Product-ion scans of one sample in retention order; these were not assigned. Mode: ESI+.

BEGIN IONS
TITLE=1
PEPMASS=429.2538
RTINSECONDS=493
54.963 26
149.034 34
193.085 50
223.099 43
226.947 100
232.103 84
253.144 27
309.175 31
313.122 26
359.062 26
373.156 27
386.116 27
426.214 33
427.254 35
END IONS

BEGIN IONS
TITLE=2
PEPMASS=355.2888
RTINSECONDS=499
113.085 44
152.067 47
169.102 95
197.997 49
226.947 52
255.093 49
288.923 100
291.096 70
295.288 51
299.201 52
321.396 58
331.318 75
335.178 69
353.244 74
END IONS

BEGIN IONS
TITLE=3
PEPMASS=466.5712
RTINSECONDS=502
127.077 57
177.112 61
223.126 63
226.962 91
247.002 56
332.944 88
379.131 55
393.262 59
409.232 100
424.987 64
457.164 57
463.275 96
464.507 56
464.786 60
END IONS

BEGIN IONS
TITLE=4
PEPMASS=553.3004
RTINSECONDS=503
107.968 27
173.081 25
265.968 39
308.915 31
387.052 27
411.195 25
419.189 35
419.468 32
513.415 25
518.998 33
533.293 24
536.851 24
546.102 25
551.360 100
END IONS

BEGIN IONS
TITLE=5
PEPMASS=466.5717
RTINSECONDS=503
201.134 100
253.097 57
257.896 62
258.901 66
261.124 66
270.316 83
309.675 55
316.183 71
332.958 83
351.319 55
352.835 66
418.250 65
463.277 74
464.267 57
END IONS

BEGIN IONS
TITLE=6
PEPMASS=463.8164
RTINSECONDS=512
156.080 98
201.955 76
204.779 90
206.840 92
227.951 84
265.966 100
298.931 84
326.904 71
327.931 90
330.918 69
393.210 88
398.873 86
420.858 86
END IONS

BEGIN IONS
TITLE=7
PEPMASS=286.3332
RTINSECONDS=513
117.096 39
166.154 33
189.161 39
215.129 36
225.214 33
244.060 33
245.030 33
266.899 41
267.130 33
269.300 39
273.216 36
284.169 30
284.294 100
284.327 29
END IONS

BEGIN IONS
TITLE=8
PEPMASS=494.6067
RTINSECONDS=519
158.962 49
165.094 42
226.949 100
242.285 38
247.224 50
288.921 60
324.208 39
358.030 39
383.837 37
384.828 38
425.902 39
430.762 38
463.281 40
464.219 36
END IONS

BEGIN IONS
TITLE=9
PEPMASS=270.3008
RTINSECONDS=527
107.082 76
109.102 83
119.087 70
121.102 53
135.003 65
147.117 81
156.969 67
158.104 86
159.140 52
161.128 55
171.116 100
176.154 53
199.146 78
224.206 53
END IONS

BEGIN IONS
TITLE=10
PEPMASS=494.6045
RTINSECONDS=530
135.001 29
226.948 67
242.281 52
288.920 100
289.912 35
333.184 30
358.912 28
362.932 40
363.936 34
411.159 32
414.207 33
427.231 31
447.789 36
463.266 28
END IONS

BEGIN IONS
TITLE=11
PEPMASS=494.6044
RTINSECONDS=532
119.083 38
127.147 46
215.097 40
226.948 100
267.192 38
276.869 36
288.919 51
327.942 42
383.997 35
458.263 41
463.787 46
491.285 36
492.072 38
492.309 38
END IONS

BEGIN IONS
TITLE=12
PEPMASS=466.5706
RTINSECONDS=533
129.991 81
183.999 67
214.255 62
242.286 74
263.955 100
326.843 62
463.307 81
463.776 69
464.296 59
464.369 66
464.898 66
END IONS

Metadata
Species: Cyanobacteria
Instrument: maXis
Preparation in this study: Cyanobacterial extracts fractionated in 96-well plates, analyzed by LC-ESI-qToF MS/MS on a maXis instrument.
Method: LC-ESI-qToF MS/MS, maXis
Dataset: Cyanobacteria
